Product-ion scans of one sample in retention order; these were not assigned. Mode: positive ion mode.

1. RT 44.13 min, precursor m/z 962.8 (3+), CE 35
1271.8 999
1228.2 741
808.6 579
636.6 497
799.7 490
1358.8 448
1228.8 429
1057.4 402
774.6 330
1219.3 321
432.3 310
1277.8 305
1615.9 300
1272.9 257
1268.9 255
1048.2 250
1205.5 229
1169.9 216
945.6 214
756.0 201
790.4 179
1150.5 164
1149.7 158
1141.8 152
1400.7 150
1253.3 138
1528.8 137
951.1 137

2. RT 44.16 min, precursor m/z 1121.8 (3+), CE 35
889.6 999
1480.7 839
1052.7 820
1270.8 459
1104.7 401
1103.6 390
1239.1 384
1238.3 374
890.6 299
1367.4 288
1433.8 256
832.8 248
1229.6 241
1471.8 239
745.5 234
1039.4 223
1047.4 219
1157.0 215
1595.6 211
1424.2 205
965.9 205
1048.4 203
1271.9 194
1108.7 175
1435.0 165
1100.9 165
518.4 154
1481.5 153

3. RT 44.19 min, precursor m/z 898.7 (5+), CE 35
831.9 999
832.6 619
796.4 448
1087.0 399
1159.6 379
1520.7 375
1086.3 359
1058.3 325
746.5 322
799.4 316
745.4 305
858.5 297
1050.5 294
751.6 278
880.6 268
823.3 258
878.4 245
870.6 234
1521.8 227
797.1 214
760.9 209
937.4 203
1158.5 189
636.3 186
859.5 180
961.7 179
824.0 177
1132.8 161

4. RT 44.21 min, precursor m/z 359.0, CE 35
341.1 999
270.1 286
340.3 202
269.1 142
271.1 111
212.1 92
342.3 85
327.1 69
313.2 56
287.0 46
331.1 45
315.0 44
343.1 42
299.1 42
268.1 41
358.9 39
244.3 37
318.1 35
305.0 35
323.3 33
187.0 33
265.1 32
288.0 30
339.1 28
300.0 27
325.2 26
301.1 25
302.3 24

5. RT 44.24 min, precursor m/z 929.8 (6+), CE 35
907.2 999
758.5 757
1205.3 628
858.5 612
1133.6 603
960.8 539
903.5 532
1200.8 496
998.9 481
1138.2 451
1110.6 442
1144.2 432
911.0 412
882.1 334
915.4 327
854.0 313
896.6 297
1183.4 290
918.3 287
1161.8 271
968.4 263
770.3 248
1296.6 248
972.9 234
1017.0 216
1182.1 207
908.7 205
1179.0 182

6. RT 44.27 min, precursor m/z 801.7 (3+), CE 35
1115.3 999
968.2 373
469.4 196
1041.8 188
904.2 181
724.1 164
939.6 141
597.4 111
547.9 98
790.0 85
959.4 83
1106.1 81
1106.8 74
604.6 61
1196.7 61
733.1 58
580.5 56
632.9 55
710.4 50
895.3 50
676.4 44
322.3 41
1178.7 40
1032.6 39
825.5 38
847.7 36
1139.6 35
667.4 35

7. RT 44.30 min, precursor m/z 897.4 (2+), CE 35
831.4 999
798.5 825
1519.7 496
858.4 426
1158.6 406
796.1 381
869.7 363
745.4 348
880.3 339
879.3 336
1049.6 307
669.4 276
1032.5 263
1044.6 226
760.3 219
750.4 211
936.5 190
751.3 164
832.1 161
799.5 158
919.4 137
636.5 135
822.3 112
822.9 111
1305.8 104
1590.8 102
781.8 94
784.5 93

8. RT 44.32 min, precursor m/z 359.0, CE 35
341.1 999
340.5 252
270.0 232
269.1 150
271.1 99
327.1 89
342.1 80
268.1 76
315.0 68
287.0 63
317.3 60
212.2 53
358.9 42
313.1 38
301.1 36
244.0 34
204.3 33
297.1 30
323.1 30
288.0 29
245.1 28
343.1 27
265.1 27
300.2 27
187.0 26
331.0 25
243.1 24
318.2 24

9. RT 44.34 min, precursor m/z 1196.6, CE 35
710.6 999
1179.7 488
1178.8 348
1178.2 123
1161.4 120
1165.2 62
1111.6 62
1121.7 61
1131.8 54
469.3 51
693.1 51
1166.7 51
580.4 50
1162.4 49
1175.3 48
808.6 44
825.5 42
675.9 39
1159.9 39
519.3 38
1177.0 38
597.6 38
959.6 38
1062.4 37
1052.8 35
922.7 35
1160.5 33
1159.1 32

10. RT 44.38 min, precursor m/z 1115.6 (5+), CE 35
1103.4 999
1099.9 566
1229.2 324
1213.0 210
1175.6 208
1285.8 194
1200.3 193
1343.6 183
1056.2 179
1099.0 173
1446.0 165
964.3 155
1224.6 142
1257.1 141
1269.9 127
1096.2 112
1257.8 110
959.6 105
1266.0 103
943.0 103
1334.7 99
844.8 98
1043.6 95
1045.8 89
1344.4 83
1094.9 82
932.6 82
965.0 81

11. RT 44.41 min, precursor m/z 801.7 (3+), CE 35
1115.3 999
968.3 349
723.9 193
1041.6 177
939.6 166
904.3 162
469.4 159
547.9 121
895.4 110
597.5 105
1106.6 98
783.6 95
710.4 81
1106.0 80
1196.8 74
322.4 71
580.5 68
790.0 64
576.4 63
632.9 62
784.4 61
1042.2 52
1052.5 51
604.6 47
733.1 45
724.6 40
1178.8 39
667.5 36

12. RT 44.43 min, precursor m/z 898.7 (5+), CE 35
1086.6 999
878.5 493
832.1 462
880.9 429
855.0 428
1133.2 371
961.7 360
871.9 310
854.2 275
850.4 257
876.1 242
871.2 236
799.6 232
777.5 228
1058.4 227
1177.5 225
1138.9 210
1105.7 209
1118.3 204
796.6 201
1139.5 197
870.5 188
798.8 181
751.7 180
1085.9 157
867.5 155
1061.0 155
964.5 152

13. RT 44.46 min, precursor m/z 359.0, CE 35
341.0 999
270.1 201
269.0 146
340.2 127
271.1 101
327.1 80
342.4 78
212.0 57
268.0 55
245.2 49
358.9 49
314.5 34
261.1 33
323.1 29
315.2 29
287.0 29
265.0 29
204.2 28
331.2 27
344.8 27
298.6 26
299.6 25
205.3 25
313.1 24
318.0 23
288.1 22
170.0 21
343.2 19

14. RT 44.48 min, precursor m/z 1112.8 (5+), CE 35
1100.3 999
1196.8 836
1225.0 792
1095.5 715
1437.9 628
1282.0 605
959.2 559
1225.8 515
1097.3 456
1192.6 432
1094.6 432
1343.6 429
1096.5 423
1317.2 412
1053.0 398
779.6 394
952.5 362
1253.3 345
1172.2 338
1201.7 322
1220.7 296
1202.3 288
1045.8 287
910.7 284
951.5 283
1292.3 279
1275.8 278
932.6 262

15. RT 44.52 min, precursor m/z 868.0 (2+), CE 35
884.7 999
833.5 734
834.5 432
997.7 361
690.2 310
885.7 269
851.4 263
1111.7 245
561.5 245
850.3 203
721.5 168
490.4 153
1321.9 140
775.3 128
1323.0 119
661.9 115
998.7 115
674.5 110
375.3 107
1112.8 105
849.5 98
816.5 97
1379.0 90
835.6 85
681.8 83
396.4 77
1245.6 74
606.3 70

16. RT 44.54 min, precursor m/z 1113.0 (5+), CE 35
1225.4 999
1096.9 647
1100.7 493
1053.7 434
1172.1 360
1253.7 356
1202.5 335
1196.8 335
959.0 333
1282.2 329
959.9 323
1201.4 313
1099.9 265
1278.2 260
1344.3 252
1251.3 243
1258.7 213
952.0 213
1209.6 201
1193.3 193
758.5 172
1168.1 169
1080.5 167
1253.0 167
932.6 161
1175.7 161
1481.7 157
1094.7 156

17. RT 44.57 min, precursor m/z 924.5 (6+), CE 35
1197.2 999
1193.0 634
907.8 560
1138.5 493
854.8 454
1009.5 439
758.7 437
780.4 435
1001.1 411
1000.1 403
907.1 391
858.7 372
906.2 371
900.4 366
1133.0 355
964.1 337
1102.3 331
1318.1 330
882.5 313
997.1 313
954.0 303
1134.9 303
1110.8 302
1285.7 283
1171.0 274
1107.3 250
871.0 248
1154.0 245

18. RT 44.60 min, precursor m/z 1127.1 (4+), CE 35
1281.5 999
1110.9 657
1334.7 612
1297.0 532
1357.2 507
1054.1 477
1052.4 422
1111.8 413
1343.5 396
1319.3 383
1220.4 372
889.7 361
973.3 349
1434.9 348
1297.9 341
1243.2 330
910.6 330
1378.7 327
1048.5 319
1335.5 318
1210.1 290
1098.8 268
1100.1 255
1085.6 247
1215.2 238
1404.9 234
1053.1 234
878.4 227

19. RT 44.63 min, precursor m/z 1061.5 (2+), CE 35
1265.8 999
1264.8 689
1266.9 303
855.5 218
856.5 209
1042.5 165
838.6 141
1377.9 136
1378.8 128
1043.9 120
1043.2 103
1041.0 95
839.6 81
837.9 79
742.5 74
743.6 68
1039.7 66
677.5 64
1038.7 62
693.2 51
928.9 51
927.8 48
959.5 47
997.8 47
1012.6 46
747.4 46
1031.2 44
1188.3 41

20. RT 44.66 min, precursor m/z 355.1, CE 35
267.0 999
284.9 166
337.0 50
339.2 48
269.1 20

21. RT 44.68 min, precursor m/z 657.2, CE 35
366.1 999
204.1 323
638.7 252
639.4 251
274.2 183
292.1 115
597.1 82
495.1 82
543.0 75
612.8 67
621.7 57
521.2 55
563.0 50
615.8 49
561.4 46
593.8 46
595.5 43
598.1 42
619.2 41
185.9 41
395.8 40
637.2 40
640.4 39
542.0 36
453.3 35
601.3 34
363.6 31
648.9 31

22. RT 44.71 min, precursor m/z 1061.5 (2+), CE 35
1266.9 999
1225.6 748
1265.8 679
1044.7 664
1043.7 605
1467.6 604
1354.7 550
1765.1 511
1209.8 504
1380.2 475
897.7 474
1010.6 473
1041.3 458
1264.8 392
1378.8 390
997.5 367
1303.6 349
1039.6 328
1017.4 325
963.7 318
1031.4 313
856.8 310
1081.7 308
358.3 304
1023.6 301
1267.8 296
768.7 293
1050.3 285

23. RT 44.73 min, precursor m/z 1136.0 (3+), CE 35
1325.2 999
1324.3 909
1116.0 855
1117.8 827
1119.6 709
1433.9 627
1115.3 597
932.5 575
1082.0 571
1045.4 551
1431.5 542
1114.1 539
1116.9 526
1091.0 503
1109.8 503
1242.6 494
1008.4 475
1044.7 448
1409.3 443
954.4 442
1203.7 422
987.4 398
1432.4 377
1122.7 373
1274.0 370
651.5 365
1326.5 357
1108.9 357

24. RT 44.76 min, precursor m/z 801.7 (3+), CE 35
1115.6 999
1115.0 533
1042.0 516
968.1 475
783.7 405
469.4 272
548.2 245
724.0 239
1116.3 229
904.0 222
939.7 205
968.8 191
784.6 158
895.9 152
597.6 138
959.4 128
790.1 115
1107.4 114
785.4 110
904.9 107
773.6 98
757.6 94
580.5 89
733.3 89
633.0 89
766.6 87
604.6 87
322.3 87

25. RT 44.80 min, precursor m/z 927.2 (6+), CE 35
904.0 999
968.5 911
1201.3 838
1129.7 682
858.6 667
1157.8 622
882.2 602
1196.8 537
900.3 510
1138.3 506
780.2 444
1001.0 414
1220.4 358
1033.7 346
911.1 346
758.6 343
762.3 300
1110.6 300
1181.8 299
1144.6 288
972.6 273
1053.5 272
1008.9 270
990.6 260
854.4 245
1179.5 245
996.5 236
957.4 231

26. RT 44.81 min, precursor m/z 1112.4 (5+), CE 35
1224.8 999
1196.5 776
1253.4 749
1225.5 685
958.9 664
1438.2 650
1171.5 627
1053.5 587
1343.7 496
1202.0 469
1045.8 441
1282.3 428
932.6 342
1344.6 334
953.4 332
1251.1 328
1220.5 317
959.5 310
1335.0 280
1281.6 254
1046.9 250
1437.4 248
951.4 247
836.9 246
1172.4 236
1192.3 231
1052.8 225
1249.1 224

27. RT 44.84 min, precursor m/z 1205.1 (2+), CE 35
889.6 999
1270.8 972
1052.6 833
1433.9 724
1123.8 630
1546.9 419
1121.6 394
1435.0 348
1520.7 333
1271.8 300
1339.7 297
958.6 241
1286.6 234
1502.7 229
1357.7 215
832.5 204
1123.1 200
1268.7 193
1124.7 192
1781.1 188
1053.8 183
1139.5 172
976.5 169
1187.7 154
1548.1 149
745.6 149
890.7 146
1103.6 127

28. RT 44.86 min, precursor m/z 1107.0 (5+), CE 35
1218.0 999
1164.4 938
932.6 802
954.2 721
1045.7 683
1047.6 640
1246.7 588
1429.9 548
1274.5 537
1063.8 525
1430.8 508
959.0 500
1091.7 495
1336.6 494
1241.6 487
1246.0 469
758.5 468
1187.9 453
1189.0 451
1201.6 438
1189.7 434
948.4 414
845.7 409
1046.6 404
1252.0 394
1371.4 392
1431.7 390
1218.8 387

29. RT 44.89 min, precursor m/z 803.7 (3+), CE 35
1003.2 999
946.6 639
789.1 523
785.1 516
1117.2 396
785.7 391
405.3 383
922.8 309
1357.9 266
889.6 239
791.9 237
790.0 225
970.1 219
788.2 200
1139.7 188
794.6 184
786.4 181
679.6 178
878.4 170
644.0 165
518.2 158
976.8 146
926.0 146
738.7 138
1121.5 136
744.9 134
764.8 134
767.6 133

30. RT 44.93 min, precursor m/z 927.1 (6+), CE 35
904.1 999
1129.6 551
1201.4 496
1144.2 421
900.5 317
1138.2 231
858.3 212
1130.3 186
1157.8 163
882.1 160
1110.9 159
968.3 158
973.0 155
1179.5 151
1182.1 135
896.8 134
882.7 130
996.9 119
905.4 108
854.0 103
1196.9 102
910.9 101
1153.5 98
859.3 97
762.2 96
994.9 92
990.8 90
1125.2 89

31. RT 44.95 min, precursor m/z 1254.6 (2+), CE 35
889.6 999
1052.7 975
1123.8 715
1434.0 692
1546.9 389
1456.7 335
1154.9 314
1220.6 292
1619.7 282
1238.6 272
1385.7 222
1236.9 218
1435.0 212
1075.6 207
1781.0 175
832.5 173
1620.9 166
1057.6 155
1601.8 150
1694.0 148
1123.1 144
890.7 140
1433.4 140
1053.8 139
1367.7 124
745.5 123
1547.9 122
1124.9 110

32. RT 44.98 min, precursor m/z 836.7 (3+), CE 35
1052.6 999
932.6 925
1045.6 717
822.9 649
996.1 574
819.3 541
758.6 511
740.6 485
627.5 454
818.1 445
780.8 402
765.7 368
821.8 359
766.4 328
827.8 327
1145.6 319
1201.8 300
1046.8 281
889.7 275
714.6 270
803.6 250
601.4 250
1010.6 244
1158.7 241
933.7 241
628.6 230
405.3 230
810.4 209

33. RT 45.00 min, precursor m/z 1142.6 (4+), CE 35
1437.7 999
1438.7 668
1201.7 632
1429.4 480
951.3 469
1126.9 430
836.7 415
958.9 384
1128.0 368
932.8 363
1110.9 358
1124.5 353
1045.6 351
1695.0 304
1213.0 296
1251.2 290
1046.6 283
1265.3 283
1259.6 282
1123.1 281
758.7 275
1258.7 274
999.5 271
1440.0 270
1125.7 258
1129.9 258
1380.7 250
1441.1 239

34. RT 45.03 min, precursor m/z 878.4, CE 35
860.6 999
861.5 895
850.5 660
765.5 508
843.4 251
859.7 196
833.5 169
551.4 140
692.3 137
761.5 134
779.3 110
835.4 99
666.4 96
763.5 89
651.5 80
764.3 78
832.6 75
480.3 73
737.7 72
842.3 71
744.2 67
747.5 67
863.5 66
664.5 64
650.5 58
579.5 51
648.6 51
437.2 50

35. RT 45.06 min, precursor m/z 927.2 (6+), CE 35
904.3 999
903.7 507
1201.1 495
1129.4 492
858.5 457
1144.3 307
973.0 282
1130.3 272
1138.6 263
900.7 246
968.1 236
1137.9 209
758.6 197
1110.6 196
900.0 194
882.2 190
854.1 189
1000.9 182
1090.2 178
1196.7 178
1008.6 171
1157.6 171
1179.5 171
1174.9 167
1296.7 164
897.7 162
957.5 160
762.2 151

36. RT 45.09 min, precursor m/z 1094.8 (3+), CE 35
1439.7 999
1383.4 774
1545.8 362
1554.7 340
874.4 284
889.6 266
1077.0 257
1052.6 232
1007.0 210
405.2 203
975.5 184
871.7 184
1269.5 163
925.7 143
1849.7 140
832.6 120
1034.7 120
860.0 114
745.6 106
1116.0 103
1270.7 99
1226.2 94
1252.8 92
1256.6 86
1071.5 86
1545.0 79
1490.2 76
868.9 76

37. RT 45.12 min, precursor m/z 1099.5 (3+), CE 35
1446.7 999
1552.6 582
1390.3 464
1123.2 349
1562.0 273
889.7 241
888.4 235
989.5 229
405.2 222
1080.6 217
1052.8 199
871.6 189
1062.7 140
1034.8 134
518.5 133
1078.9 130
1014.1 124
832.6 120
932.5 119
1063.9 118
1046.6 118
1081.9 117
1270.8 117
1035.8 105
631.5 103
1488.3 96
1357.6 95
1233.2 93

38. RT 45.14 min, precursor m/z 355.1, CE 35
267.0 999
285.0 148
339.2 41
337.1 35
268.9 14
284.4 13
336.4 11

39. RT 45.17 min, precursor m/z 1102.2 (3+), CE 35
1084.1 999
889.6 952
1449.5 796
1081.2 659
1216.5 526
1265.7 526
1031.4 517
1165.8 501
1052.5 483
1433.9 473
1270.8 430
1323.8 422
1392.6 420
1002.9 403
1085.3 383
1086.5 354
1053.8 344
1271.7 338
1124.5 327
1556.2 312
1087.4 292
1125.5 292
1377.3 285
1450.3 281
1565.1 278
1207.6 271
1079.5 270
1434.8 258

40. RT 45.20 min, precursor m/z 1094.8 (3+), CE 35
1439.7 999
1383.3 491
1076.5 448
1545.8 329
889.7 222
1197.5 217
1554.8 216
874.6 206
1034.7 182
1077.5 182
1415.5 164
1063.8 157
745.6 152
1032.5 152
871.6 134
1007.2 131
1269.8 131
1225.8 118
860.0 117
1271.0 117
1123.5 111
1052.9 109
975.7 108
405.3 107
925.4 105
954.3 103
1490.4 102
1064.6 100

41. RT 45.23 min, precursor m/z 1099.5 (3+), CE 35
1446.7 999
1390.3 920
1552.8 726
889.5 512
1123.5 488
989.5 445
1561.7 444
871.6 409
1497.1 377
1052.7 376
1046.7 374
1204.5 370
1080.6 359
888.4 338
1059.3 312
405.4 310
932.4 300
971.2 293
1267.8 284
1038.5 283
984.9 267
1067.4 260
1057.0 249
1289.0 246
832.5 245
1320.3 222
1078.1 208
1863.8 205

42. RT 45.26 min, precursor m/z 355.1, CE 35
267.0 999
284.9 163
339.2 52
337.1 39
269.0 22
336.4 13

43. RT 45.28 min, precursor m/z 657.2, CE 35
366.2 999
204.1 390
639.3 335
638.6 330
274.3 195
292.1 128
640.5 106
611.0 84
543.2 79
647.0 75
621.2 72
542.4 61
612.8 48
423.2 45
597.3 43
637.2 42
513.4 41
186.1 41
562.9 40
583.2 38
648.7 36
492.2 36
581.8 35
628.7 31
482.4 30
561.3 28
540.9 28
600.9 27

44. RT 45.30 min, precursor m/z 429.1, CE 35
341.1 999
358.6 134
411.1 69
319.0 51
410.4 40
357.2 15
209.0 11
393.2 10

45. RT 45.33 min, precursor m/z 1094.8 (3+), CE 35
1439.7 999
1383.2 661
1545.7 411
889.7 340
1072.7 340
1554.8 324
1481.4 322
975.6 296
832.7 253
1071.8 226
1007.2 214
874.6 214
1077.6 213
1197.7 207
405.4 206
871.7 205
1076.6 193
1052.7 175
1078.6 175
1116.0 170
859.9 160
1034.6 158
1259.3 155
1059.5 153
1252.8 143
1373.5 142
1082.8 140
1554.2 138

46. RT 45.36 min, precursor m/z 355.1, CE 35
267.1 999
284.9 183
337.1 41
339.0 36
269.0 16
336.3 16
284.3 15

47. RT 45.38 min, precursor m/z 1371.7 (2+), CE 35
1290.8 999
1128.6 565
1027.1 334
1209.7 183
1181.7 178
690.4 136
1353.5 115
1339.1 114
1804.4 109
1200.6 104
1849.8 104
1352.4 101
896.7 99
1351.0 93
783.4 90
1400.8 86
1009.2 83
995.6 82
872.4 80
1354.3 76
1832.8 75
1183.0 71
1659.6 68
988.8 67
1349.2 59
1298.8 59
1509.9 58
1609.7 58

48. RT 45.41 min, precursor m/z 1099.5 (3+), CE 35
1446.7 999
1082.1 570
1561.8 527
1034.8 437
1486.5 421
989.6 402
1080.7 398
1438.5 356
1078.5 349
832.4 327
984.5 293
1072.4 288
1177.2 274
1422.8 269
1390.5 264
1205.1 257
889.5 255
1276.9 254
1552.9 244
1087.8 244
1437.6 242
1052.8 242
405.4 228
1485.3 213
1000.7 202
1047.9 199
1001.4 197
1123.2 194

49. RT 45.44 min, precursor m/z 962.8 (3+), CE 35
1228.4 999
1271.8 967
1358.7 796
808.6 559
1277.8 414
1057.5 364
1205.7 290
1140.9 285
1145.1 281
1210.3 273
432.4 260
1253.7 258
680.0 251
1254.9 247
799.5 246
998.6 244
1359.9 241
1219.3 236
790.5 234
636.4 228
1370.6 228
774.6 222
1268.8 221
1528.6 215
1178.6 212
1272.8 209
756.1 203
1205.0 188

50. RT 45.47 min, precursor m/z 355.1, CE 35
267.1 999
285.1 134
339.2 40
337.1 26
269.1 21
336.4 20
284.3 18

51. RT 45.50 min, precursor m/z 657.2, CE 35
366.2 999
639.4 299
204.1 281
638.6 210
292.0 186
274.3 159
563.0 150
597.7 146
620.8 91
610.9 81
628.5 80
495.1 78
273.7 69
640.4 65
253.3 59
594.4 55
647.9 55
646.5 45
614.5 42
521.4 41
544.0 41
559.3 38
452.3 38
601.7 37
567.7 36
529.9 36
612.7 35
453.8 35

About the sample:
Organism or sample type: Homo sapiens
Mass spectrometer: Thermo LTQ XL
Sample: fraction: gel slice I; material: sweat; method: gel loaded with 2ug_Protein; treatment: exercise on treadmill; chromatography: Reversed phase; Easy-Spray PepMap 50µm x 150µm, 100Å, 2µm
Title: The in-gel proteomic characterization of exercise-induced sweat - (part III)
